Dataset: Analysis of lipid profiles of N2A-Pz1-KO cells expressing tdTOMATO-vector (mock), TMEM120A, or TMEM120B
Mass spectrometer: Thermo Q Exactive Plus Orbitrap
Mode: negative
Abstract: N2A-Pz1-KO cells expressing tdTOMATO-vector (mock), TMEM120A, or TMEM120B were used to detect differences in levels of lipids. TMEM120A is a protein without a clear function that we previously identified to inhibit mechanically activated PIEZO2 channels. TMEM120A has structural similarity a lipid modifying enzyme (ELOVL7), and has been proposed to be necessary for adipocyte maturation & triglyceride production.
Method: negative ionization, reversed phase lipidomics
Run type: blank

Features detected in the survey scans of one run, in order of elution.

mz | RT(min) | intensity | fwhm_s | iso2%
313.1752 | 16.08 | 1.9e4 | 14 | -
242.9800 | 16.09 | 2.5e4 | 9 | -
428.2861 | 16.09 | 2.2e4 | 5 | -
447.0052 | 16.09 | 4.1e4 | 7 | -
718.7533 | 16.09 | 3.1e4 | 23 | -
259.1185 | 16.09 | 1.8e4 | 14 | -
626.8918 | 16.10 | 2.0e4 | 9 | -
246.0383 | 16.10 | 2.0e4 | 5 | -
299.1489 | 16.11 | 2.9e4 | 85 | -
433.0447 | 16.11 | 1.8e4 | 15 | -
491.8948 | 16.11 | 1.8e4 | 10 | -
432.8676 | 16.12 | 7.9e4 | 231 | -
343.2851 | 16.12 | 4.6e4 | 144 | -
201.9408 | 16.12 | 3.0e4 | 73 | -
432.8381 | 16.12 | 2.2e4 | 13 | -
257.9472 | 16.12 | 2.1e4 | 38 | -
430.0571 | 16.12 | 2.0e4 | 6 | -
201.0337 | 16.12 | 1.7e4 | 3 | -
223.1339 | 16.13 | 2.6e4 | 51 | -
239.0244 | 16.13 | 2.0e4 | 13 | -
265.9468 | 16.13 | 1.8e4 | 15 | -
213.0768 | 16.14 | 1.8e4 | 14 | -
239.1289 | 16.15 | 7.4e4 | 11 | -
200.9973 | 16.15 | 4.6e4 | 58 | -
312.2987 | 16.15 | 3.1e4 | 39 | -
708.8956 | 16.15 | 1.7e4 | 10 | -
283.1038 | 16.15 | 4.6e4 | 35 | -
230.8693 | 16.15 | 2.2e4 | 21 | -
380.7972 | 16.15 | 2.0e4 | 4 | -
290.9845 | 16.15 | 1.9e4 | 16 | -
383.3165 | 16.15 | 1.7e4 | 9 | -
315.2287 | 16.16 | 4.1e4 | 17 | -
472.0036 | 16.16 | 2.3e4 | 3 | -
201.8021 | 16.16 | 1.7e4 | 6 | -
717.7502 | 16.17 | 4.9e4 | 25 | -
480.3260 | 16.17 | 3.4e4 | 17 | -
468.1203 | 16.17 | 1.7e4 | 5 | -
239.0955 | 16.18 | 5.7e4 | 4 | -
577.5925 | 16.18 | 2.5e4 | 37 | -
409.0667 | 16.18 | 2.5e4 | 40 | -
313.1914 | 16.18 | 2.1e4 | 16 | -
341.2694 | 16.19 | 3.1e4 | 98 | -
259.9085 | 16.19 | 1.8e4 | 5 | -
482.2972 | 16.19 | 1.8e4 | 9 | -
267.1436 | 16.20 | 5.0e4 | 126 | -
201.9575 | 16.20 | 1.8e4 | 4 | -
211.0643 | 16.21 | 3.4e4 | 19 | -
256.9341 | 16.21 | 2.2e4 | 4 | -
286.0391 | 16.21 | 7.0e4 | 38 | -
429.0530 | 16.21 | 6.5e4 | 32 | -
241.1445 | 16.21 | 2.8e4 | 34 | -
433.0446 | 16.21 | 2.6e4 | 4 | -
469.2027 | 16.21 | 2.5e4 | 18 | -
379.2519 | 16.21 | 2.1e4 | 31 | -
428.2862 | 16.21 | 1.9e4 | 6 | -
365.1756 | 16.22 | 3.9e4 | 132 | -
371.9050 | 16.22 | 2.1e4 | 16 | -
296.9912 | 16.23 | 3.3e4 | 13 | -
259.0641 | 16.23 | 2.2e4 | 7 | -
245.1030 | 16.23 | 1.8e4 | 4 | -
257.1393 | 16.24 | 2.3e4 | 20 | -
665.3546 | 16.25 | 2.0e4 | 5 | -
466.3100 | 16.25 | 1.8e4 | 8 | -
214.1893 | 16.26 | 1.8e4 | 21 | -
259.8160 | 16.27 | 2.2e4 | 20 | -
625.9178 | 16.27 | 2.0e4 | 7 | -
239.0955 | 16.28 | 4.1e4 | 4 | -
373.9914 | 16.28 | 2.3e4 | 13 | -
444.9726 | 16.28 | 2.7e4 | 6 | -
468.2816 | 16.28 | 1.9e4 | 8 | -
319.8641 | 16.28 | 1.9e4 | 3 | -
212.9884 | 16.29 | 2.4e4 | 32 | -
293.0284 | 16.29 | 2.3e4 | 13 | -
241.9832 | 16.29 | 2.2e4 | 40 | -
626.8918 | 16.29 | 2.1e4 | 19 | -
481.0213 | 16.29 | 1.8e4 | 7 | -
216.9557 | 16.30 | 2.9e4 | 70 | -
264.1605 | 16.30 | 2.2e4 | 20 | -
649.9532 | 16.30 | 2.1e4 | 6 | -
407.0067 | 16.30 | 2.1e4 | 13 | -
291.9886 | 16.31 | 7.4e4 | 432 | -
729.7498 | 16.31 | 3.3e4 | 14 | -
350.0096 | 16.31 | 3.2e4 | 24 | -
248.0800 | 16.31 | 2.4e4 | 4 | -
430.0569 | 16.31 | 2.0e4 | 8 | -
315.1811 | 16.31 | 2.0e4 | 13 | -
389.2695 | 16.32 | 2.7e4 | 99 | -
213.0152 | 16.32 | 2.5e4 | 47 | -
234.1580 | 16.32 | 2.1e4 | 11 | -
304.9712 | 16.32 | 2.0e4 | 17 | -
731.7657 | 16.33 | 6.3e4 | 17 | -
273.0979 | 16.33 | 2.1e4 | 12 | -
483.2183 | 16.33 | 1.8e4 | 5 | -
216.9921 | 16.34 | 3.5e4 | 16 | -
529.2730 | 16.34 | 2.6e4 | 30 | -
230.8694 | 16.34 | 1.9e4 | 12 | -
407.2830 | 16.34 | 1.8e4 | 5 | -
743.7653 | 16.34 | 5.5e4 | 12 | -
306.9719 | 16.34 | 3.5e4 | 3 | -
290.9844 | 16.34 | 2.3e4 | 7 | -
